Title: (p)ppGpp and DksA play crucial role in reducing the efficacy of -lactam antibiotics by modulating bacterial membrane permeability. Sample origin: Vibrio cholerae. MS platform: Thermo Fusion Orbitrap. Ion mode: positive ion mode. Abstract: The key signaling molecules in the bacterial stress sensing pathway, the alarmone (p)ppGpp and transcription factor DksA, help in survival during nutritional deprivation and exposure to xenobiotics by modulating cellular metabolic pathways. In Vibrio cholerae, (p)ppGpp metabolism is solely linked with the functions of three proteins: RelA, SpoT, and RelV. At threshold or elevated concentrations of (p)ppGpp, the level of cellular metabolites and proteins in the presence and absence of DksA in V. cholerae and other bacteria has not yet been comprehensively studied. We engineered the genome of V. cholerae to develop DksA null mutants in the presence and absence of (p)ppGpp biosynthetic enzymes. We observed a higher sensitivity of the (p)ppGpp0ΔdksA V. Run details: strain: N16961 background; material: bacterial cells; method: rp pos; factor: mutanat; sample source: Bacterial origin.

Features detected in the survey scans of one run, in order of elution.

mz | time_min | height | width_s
80.9480 | 3.53 | 6.1e3 | 19
158.0813 | 3.53 | 5.8e3 | 58
346.1610 | 3.53 | 5.7e3 | 7
177.0071 | 3.53 | 5.5e3 | 30
280.0968 | 3.53 | 4.5e3 | 23
90.0632 | 3.53 | 3.8e3 | 16
251.2370 | 3.53 | 3.8e3 | 25
460.2515 | 3.56 | 1.1e4 | 7
201.1850 | 3.56 | 6.2e3 | 19
117.0547 | 3.56 | 5.9e3 | 106
81.0449 | 3.56 | 5.0e3 | 43
226.1591 | 3.56 | 4.6e3 | 39
88.0395 | 3.56 | 4.2e3 | 11
189.1122 | 3.56 | 4.0e3 | 35
152.9693 | 3.56 | 3.9e3 | 21
251.0639 | 3.59 | 2.2e4 | 7
139.0182 | 3.59 | 1.9e4 | 395
230.6294 | 3.59 | 1.7e4 | 7
183.1014 | 3.59 | 9.2e3 | 9
288.2030 | 3.59 | 8.9e3 | 7
455.4073 | 3.59 | 6.9e3 | 74
280.9937 | 3.59 | 6.4e3 | 21
276.1080 | 3.59 | 5.2e3 | 9
159.1129 | 3.59 | 5.0e3 | 55
104.0707 | 3.59 | 4.8e3 | 18
161.0122 | 3.62 | 1.3e4 | 301
346.0548 | 3.62 | 1.1e4 | 25
139.1482 | 3.62 | 1.0e4 | 252
178.9638 | 3.62 | 9.5e3 | 179
176.9845 | 3.62 | 7.5e3 | 244
654.0960 | 3.62 | 7.1e3 | 11
173.0807 | 3.62 | 5.0e3 | 21
179.1067 | 3.62 | 5.0e3 | 19
256.1601 | 3.62 | 4.5e3 | 57
666.2831 | 3.65 | 1.5e4 | 14
317.1821 | 3.65 | 1.1e4 | 7
702.0923 | 3.65 | 5.9e3 | 35
93.0128 | 3.65 | 4.2e3 | 16
116.0166 | 3.65 | 4.1e3 | 9
113.0191 | 3.65 | 3.5e3 | 11
269.1014 | 3.68 | 3.4e4 | 7
136.0618 | 3.68 | 3.3e4 | 9
453.2142 | 3.68 | 2.2e4 | 7
535.1884 | 3.68 | 1.8e4 | 7
680.1101 | 3.68 | 1.6e4 | 35
229.1799 | 3.68 | 5.1e3 | 80
203.0163 | 3.68 | 4.7e3 | 30
396.0803 | 3.71 | 3.6e4 | 7
180.1363 | 3.71 | 2.7e4 | 5
394.3471 | 3.71 | 5.2e3 | 92
136.1050 | 3.71 | 5.2e3 | 71
148.0605 | 3.71 | 4.6e3 | 35
257.2113 | 3.71 | 3.4e3 | 18
234.0973 | 3.74 | 3.9e4 | 28
141.0911 | 3.74 | 1.7e4 | 34
111.0442 | 3.74 | 1.1e4 | 35
77.0599 | 3.74 | 1.0e4 | 129
193.0288 | 3.74 | 7.5e3 | 158
240.1652 | 3.74 | 7.4e3 | 144
163.1482 | 3.74 | 6.5e3 | 243
194.1469 | 3.74 | 4.6e3 | 9
112.0839 | 3.74 | 4.5e3 | 41
464.1307 | 3.74 | 4.3e3 | 23
239.1491 | 3.74 | 4.0e3 | 14
165.0910 | 3.77 | 3.3e4 | 34
256.0792 | 3.77 | 8.6e3 | 23
227.1643 | 3.77 | 5.5e3 | 34
81.0530 | 3.77 | 4.9e3 | 23
285.2426 | 3.77 | 4.5e3 | 32
111.0554 | 3.77 | 4.3e3 | 9
148.9758 | 3.79 | 4.1e4 | 39
318.1661 | 3.79 | 1.9e4 | 9
323.0987 | 3.79 | 1.9e4 | 7
169.1587 | 3.79 | 1.4e4 | 379
441.2978 | 3.79 | 1.3e4 | 126
237.1845 | 3.79 | 5.5e3 | 55
691.1026 | 3.79 | 3.6e3 | 18
526.6411 | 3.82 | 4.0e4 | 5
141.0547 | 3.82 | 5.2e3 | 87
143.0816 | 3.82 | 4.2e3 | 19
329.1569 | 3.88 | 3.2e4 | 9
400.0313 | 3.88 | 3.1e4 | 7
314.1458 | 3.88 | 3.0e4 | 7
153.0407 | 3.88 | 3.0e4 | 7
571.1532 | 3.88 | 1.6e4 | 7
276.1555 | 3.88 | 1.1e4 | 12
314.0914 | 3.88 | 9.4e3 | 16
131.0704 | 3.88 | 9.0e3 | 112
384.0238 | 3.88 | 8.7e3 | 7
430.0885 | 3.88 | 8.1e3 | 46
307.1905 | 3.88 | 7.5e3 | 213
100.1122 | 3.88 | 6.4e3 | 55
371.0510 | 3.88 | 5.7e3 | 7
369.0130 | 3.91 | 3.3e4 | 7
385.0570 | 3.91 | 3.1e4 | 7
575.1247 | 3.91 | 3.1e4 | 7
565.3206 | 3.91 | 2.7e4 | 7
356.1565 | 3.91 | 1.7e4 | 7
551.3052 | 3.91 | 1.4e4 | 7
337.0629 | 3.91 | 1.2e4 | 7
402.1620 | 3.91 | 1.2e4 | 7
381.1881 | 3.91 | 7.4e3 | 7
177.1274 | 3.91 | 4.0e3 | 18
361.2082 | 3.94 | 3.6e4 | 7
290.1709 | 3.94 | 3.1e4 | 7
128.1071 | 3.97 | 5.6e3 | 39
189.1122 | 3.97 | 3.7e3 | 11
378.0810 | 4.00 | 4.0e4 | 7
387.1221 | 4.00 | 2.8e4 | 9
120.9808 | 4.00 | 1.4e4 | 14
527.1427 | 4.00 | 1.1e4 | 18
404.1269 | 4.00 | 1.1e4 | 138
183.1015 | 4.00 | 1.0e4 | 27
147.0139 | 4.00 | 9.9e3 | 181
163.1118 | 4.00 | 8.1e3 | 23
306.1661 | 4.00 | 8.0e3 | 7
227.9384 | 4.00 | 7.5e3 | 69
100.0839 | 4.00 | 6.3e3 | 19
282.2792 | 4.00 | 5.3e3 | 14
285.2426 | 4.00 | 4.9e3 | 9
180.1020 | 4.00 | 4.9e3 | 19
165.1638 | 4.00 | 4.7e3 | 25
211.1329 | 4.00 | 3.8e3 | 14
391.1091 | 4.03 | 1.9e4 | 9
902.1724 | 4.03 | 1.9e4 | 11
260.1605 | 4.03 | 1.7e4 | 9
276.1190 | 4.03 | 1.2e4 | 19
108.0809 | 4.03 | 8.6e3 | 239
455.4072 | 4.03 | 6.2e3 | 19
248.9674 | 4.03 | 5.7e3 | 19
86.1047 | 4.03 | 4.7e3 | 11
227.1643 | 4.03 | 4.7e3 | 12
680.1103 | 4.03 | 4.4e3 | 18
605.6757 | 4.06 | 1.7e4 | 7
476.1877 | 4.06 | 9.0e3 | 12
198.0374 | 4.06 | 7.7e3 | 19
277.2487 | 4.06 | 6.7e3 | 23
924.1537 | 4.06 | 6.4e3 | 9
165.1387 | 4.06 | 6.2e3 | 34
179.1065 | 4.06 | 5.9e3 | 16
107.9670 | 4.06 | 5.2e3 | 19
136.0758 | 4.06 | 5.2e3 | 16
403.1276 | 4.09 | 4.2e4 | 278
173.0787 | 4.09 | 2.2e4 | 7
316.1869 | 4.09 | 1.9e4 | 5
151.0965 | 4.09 | 1.3e4 | 41
393.0833 | 4.09 | 9.5e3 | 298
125.1326 | 4.09 | 6.2e3 | 57
328.1504 | 4.09 | 5.7e3 | 7
255.1956 | 4.09 | 5.6e3 | 83
468.1017 | 4.12 | 8.8e3 | 21
193.0288 | 4.12 | 8.0e3 | 176
222.1125 | 4.12 | 7.6e3 | 23
85.0286 | 4.12 | 6.1e3 | 25
181.0020 | 4.12 | 4.4e3 | 21
737.3201 | 4.15 | 3.3e4 | 7
189.1234 | 4.15 | 2.1e4 | 12
195.1232 | 4.15 | 2.1e4 | 9
480.1286 | 4.15 | 9.2e3 | 9
76.0395 | 4.15 | 7.6e3 | 411
118.0500 | 4.15 | 7.5e3 | 342
316.1333 | 4.15 | 5.3e3 | 12
164.9791 | 4.15 | 5.2e3 | 48
136.1050 | 4.15 | 5.2e3 | 16
173.0809 | 4.15 | 4.9e3 | 14
433.1933 | 4.15 | 4.3e3 | 11
217.2162 | 4.18 | 3.1e4 | 176
334.1610 | 4.18 | 2.8e4 | 12
348.1766 | 4.18 | 2.7e4 | 5
177.1638 | 4.18 | 1.1e4 | 236
405.1246 | 4.18 | 9.8e3 | 241
197.1157 | 4.18 | 4.6e3 | 28
164.9786 | 4.18 | 4.6e3 | 16
131.9505 | 4.18 | 4.5e3 | 16
207.2108 | 4.18 | 4.0e3 | 19
464.0815 | 4.21 | 2.8e4 | 9
318.1660 | 4.21 | 2.4e4 | 12
247.2268 | 4.21 | 8.1e3 | 43
158.1257 | 4.21 | 4.7e3 | 18
123.0034 | 4.21 | 4.4e3 | 19
141.0659 | 4.21 | 4.2e3 | 14
378.1021 | 4.24 | 1.0e4 | 14
205.0819 | 4.24 | 9.4e3 | 27
166.9851 | 4.24 | 6.3e3 | 21
241.2049 | 4.24 | 6.0e3 | 11
520.1393 | 4.24 | 5.0e3 | 20
151.9746 | 4.24 | 4.9e3 | 19
143.0816 | 4.24 | 4.8e3 | 18
375.2239 | 4.27 | 3.6e4 | 12
227.0638 | 4.27 | 1.4e4 | 23
126.0551 | 4.27 | 6.2e3 | 153
590.6704 | 4.30 | 2.9e4 | 7
141.0910 | 4.30 | 1.5e4 | 35
793.2734 | 4.30 | 1.5e4 | 12
375.1876 | 4.30 | 1.2e4 | 21
444.0671 | 4.30 | 8.7e3 | 11
165.1275 | 4.30 | 5.8e3 | 149
179.1067 | 4.30 | 5.4e3 | 14
128.1071 | 4.30 | 4.7e3 | 28
241.1800 | 4.30 | 4.5e3 | 14
345.2133 | 4.33 | 4.3e4 | 7
351.0411 | 4.33 | 1.4e4 | 11
196.0029 | 4.33 | 4.8e3 | 27
624.1337 | 4.35 | 3.8e4 | 5
609.6576 | 4.35 | 3.7e4 | 5
627.6432 | 4.35 | 2.8e4 | 5
630.6518 | 4.35 | 2.6e4 | 5
165.0910 | 4.35 | 2.2e4 | 27
635.6277 | 4.35 | 2.1e4 | 7
357.2497 | 4.35 | 1.4e4 | 11
208.1332 | 4.35 | 1.3e4 | 21
620.6482 | 4.35 | 1.2e4 | 7
635.1253 | 4.35 | 1.0e4 | 16
159.0653 | 4.35 | 5.1e3 | 30
346.0714 | 4.38 | 2.9e4 | 7
405.1980 | 4.38 | 2.0e4 | 9
192.1383 | 4.38 | 7.4e3 | 20
172.1413 | 4.38 | 4.8e3 | 16
320.0717 | 4.41 | 3.6e4 | 7
318.1659 | 4.41 | 3.6e4 | 9
317.6739 | 4.41 | 2.5e4 | 5
138.0550 | 4.41 | 2.2e4 | 7
329.1818 | 4.41 | 2.1e4 | 5
215.1390 | 4.44 | 2.8e4 | 16
494.1438 | 4.44 | 7.5e3 | 9
207.1591 | 4.44 | 5.2e3 | 12
586.1881 | 4.47 | 1.3e4 | 19
183.1014 | 4.47 | 9.7e3 | 18
129.0547 | 4.47 | 8.2e3 | 41
181.0711 | 4.47 | 8.0e3 | 250
282.2792 | 4.47 | 5.6e3 | 14
100.0758 | 4.50 | 2.2e4 | 25
348.1765 | 4.50 | 2.2e4 | 9
212.0529 | 4.50 | 2.1e4 | 14
120.9809 | 4.50 | 1.4e4 | 23
625.2464 | 4.50 | 1.1e4 | 7
501.1692 | 4.53 | 4.5e4 | 5
127.0503 | 4.53 | 3.6e4 | 9
376.1714 | 4.53 | 8.0e3 | 11
174.1278 | 4.53 | 6.8e3 | 74
222.1125 | 4.53 | 5.6e3 | 12
255.1956 | 4.53 | 4.9e3 | 32
403.2300 | 4.56 | 2.6e4 | 11
762.2689 | 4.56 | 2.5e4 | 7
768.1223 | 4.56 | 9.8e3 | 19
190.0710 | 4.56 | 7.0e3 | 11
922.3164 | 4.56 | 5.9e3 | 11
830.3395 | 4.59 | 4.2e4 | 5
423.6558 | 4.59 | 3.7e4 | 5
246.1448 | 4.59 | 2.3e4 | 5
416.6612 | 4.59 | 1.4e4 | 7
419.2138 | 4.59 | 7.1e3 | 18
151.9747 | 4.59 | 5.8e3 | 16
449.1214 | 4.59 | 5.1e3 | 12
85.0286 | 4.59 | 4.6e3 | 50
302.1715 | 4.62 | 1.7e4 | 7
304.1504 | 4.62 | 1.4e4 | 11
193.1223 | 4.62 | 3.6e3 | 11
345.2133 | 4.65 | 3.0e4 | 7
98.9843 | 4.65 | 1.3e4 | 177
286.1761 | 4.65 | 1.3e4 | 9
347.1927 | 4.65 | 1.3e4 | 14
304.1326 | 4.65 | 8.4e3 | 7
173.1537 | 4.65 | 4.9e3 | 30
218.1832 | 4.65 | 4.2e3 | 18
748.2534 | 4.68 | 4.4e4 | 7
290.1711 | 4.68 | 2.9e4 | 7
317.1821 | 4.68 | 1.5e4 | 16
100.1122 | 4.68 | 6.4e3 | 67
241.9540 | 4.68 | 6.2e3 | 41
298.0820 | 4.71 | 1.0e4 | 57
227.1643 | 4.71 | 6.4e3 | 32
278.1832 | 4.71 | 4.2e3 | 14
670.2545 | 4.74 | 3.7e4 | 5
237.1835 | 4.74 | 5.4e3 | 28
173.0806 | 4.74 | 5.1e3 | 21
175.9853 | 4.74 | 5.0e3 | 28
332.1817 | 4.77 | 3.1e4 | 7
246.1449 | 4.77 | 3.0e4 | 7
333.1853 | 4.77 | 2.5e4 | 183
158.0813 | 4.77 | 5.6e3 | 11
179.1067 | 4.77 | 4.5e3 | 11
679.2207 | 4.80 | 2.8e4 | 7
537.0993 | 4.80 | 1.9e4 | 12
282.2792 | 4.80 | 7.0e3 | 14
115.0390 | 4.80 | 6.9e3 | 69
79.0544 | 4.80 | 6.6e3 | 62
128.1152 | 4.80 | 5.8e3 | 74
281.0513 | 4.80 | 4.1e3 | 25
167.0555 | 4.80 | 4.1e3 | 12
148.9758 | 4.83 | 3.0e4 | 16
354.0789 | 4.83 | 2.8e4 | 5
165.0910 | 4.83 | 2.2e4 | 21
400.1465 | 4.83 | 1.6e4 | 9
120.9809 | 4.83 | 1.6e4 | 41
183.1015 | 4.83 | 9.8e3 | 16
376.1538 | 4.83 | 7.8e3 | 7
317.0294 | 4.83 | 5.7e3 | 11
278.1348 | 4.83 | 4.9e3 | 19
187.0714 | 4.86 | 3.0e4 | 19
318.1660 | 4.86 | 2.9e4 | 9
271.0327 | 4.86 | 2.4e4 | 19
167.1066 | 4.86 | 1.5e4 | 64
464.1433 | 4.86 | 1.1e4 | 326
222.1489 | 4.86 | 7.4e3 | 16
243.1955 | 4.86 | 6.2e3 | 12
145.0860 | 4.86 | 5.2e3 | 30
95.0605 | 4.86 | 4.9e3 | 30
162.9914 | 4.89 | 3.9e4 | 81
304.1868 | 4.89 | 2.7e4 | 18
195.1228 | 4.89 | 2.5e4 | 11
173.0288 | 4.89 | 7.0e3 | 193
172.1414 | 4.89 | 6.7e3 | 16
274.1762 | 4.92 | 2.9e4 | 11
217.1046 | 4.92 | 2.9e4 | 7
334.1973 | 4.92 | 1.9e4 | 9
155.0703 | 4.92 | 8.1e3 | 110
275.1239 | 4.92 | 6.7e3 | 14
165.1387 | 4.92 | 5.5e3 | 62
141.0547 | 4.92 | 4.8e3 | 12
100.0839 | 4.92 | 4.2e3 | 21
392.2879 | 4.92 | 3.9e3 | 12
123.0442 | 4.95 | 1.9e4 | 7
233.0592 | 4.95 | 1.8e4 | 7
212.1212 | 4.95 | 1.5e4 | 9
348.1594 | 4.95 | 1.0e4 | 30
563.5550 | 4.95 | 8.4e3 | 28
430.0888 | 4.95 | 5.4e3 | 16
280.0968 | 4.95 | 4.4e3 | 20
331.1978 | 4.98 | 8.1e3 | 11
164.9801 | 4.98 | 6.2e3 | 28
129.0660 | 4.98 | 5.5e3 | 35
154.9557 | 4.98 | 5.0e3 | 25
306.2429 | 4.98 | 4.8e3 | 14
456.0462 | 5.00 | 2.1e4 | 9
295.0902 | 5.00 | 8.5e3 | 9
185.0421 | 5.00 | 6.6e3 | 23
256.1601 | 5.00 | 6.5e3 | 44
143.9969 | 5.00 | 5.1e3 | 43
243.1340 | 5.03 | 3.8e4 | 7
159.1016 | 5.03 | 8.1e3 | 353
165.1274 | 5.03 | 7.9e3 | 114
203.1278 | 5.03 | 7.7e3 | 41
137.0598 | 5.03 | 5.8e3 | 32
115.0381 | 5.03 | 5.7e3 | 21
158.0813 | 5.03 | 5.3e3 | 9
332.1817 | 5.06 | 4.5e4 | 7
117.9894 | 5.06 | 5.9e3 | 50
227.2370 | 5.06 | 5.5e3 | 92
237.1833 | 5.06 | 5.3e3 | 18
141.0660 | 5.06 | 5.2e3 | 14
203.1067 | 5.06 | 4.6e3 | 34
327.1068 | 5.09 | 3.9e4 | 5
364.0654 | 5.09 | 3.5e4 | 5
129.0546 | 5.09 | 7.0e3 | 55
149.0962 | 5.09 | 6.3e3 | 112
185.0806 | 5.09 | 5.3e3 | 16
193.1223 | 5.09 | 4.4e3 | 18
257.2112 | 5.09 | 3.6e3 | 18
316.1869 | 5.12 | 2.5e4 | 7
177.0071 | 5.12 | 6.2e3 | 80
167.0684 | 5.12 | 4.3e3 | 11
401.7373 | 5.15 | 4.1e4 | 5
581.7593 | 5.15 | 2.8e4 | 9
389.2031 | 5.15 | 1.2e4 | 11
181.0020 | 5.15 | 6.1e3 | 37
137.0459 | 5.18 | 3.9e4 | 7
183.1013 | 5.18 | 8.8e3 | 19
307.1906 | 5.18 | 7.5e3 | 73
208.1777 | 5.18 | 6.7e3 | 76
86.0602 | 5.21 | 8.8e3 | 325
179.1060 | 5.21 | 4.1e3 | 20
433.2295 | 5.24 | 2.6e4 | 14
258.1700 | 5.24 | 2.1e4 | 7
517.2620 | 5.24 | 1.7e4 | 9
376.6161 | 5.27 | 4.1e4 | 5
487.2877 | 5.27 | 3.9e4 | 5
785.3307 | 5.27 | 3.1e4 | 5
161.9814 | 5.27 | 1.1e4 | 238
243.1956 | 5.27 | 4.4e3 | 21
143.9590 | 5.27 | 3.7e3 | 18
300.1919 | 5.30 | 3.5e4 | 9
139.0754 | 5.30 | 2.0e4 | 16
377.2075 | 5.30 | 1.6e4 | 7
241.2049 | 5.30 | 8.2e3 | 50
280.1293 | 5.30 | 7.9e3 | 7
205.1224 | 5.30 | 6.3e3 | 167
361.2074 | 5.30 | 5.4e3 | 16
445.2532 | 5.33 | 4.5e4 | 5
457.6785 | 5.33 | 2.9e4 | 7
169.0472 | 5.33 | 2.7e4 | 11
165.0909 | 5.33 | 2.2e4 | 12
181.9872 | 5.33 | 1.9e4 | 218
115.0387 | 5.33 | 6.6e3 | 41
160.0969 | 5.33 | 5.8e3 | 55
224.0670 | 5.33 | 5.0e3 | 18
199.0941 | 5.33 | 4.7e3 | 18
173.9849 | 5.33 | 4.6e3 | 34
81.0530 | 5.33 | 4.2e3 | 16
487.7615 | 5.36 | 2.7e4 | 7
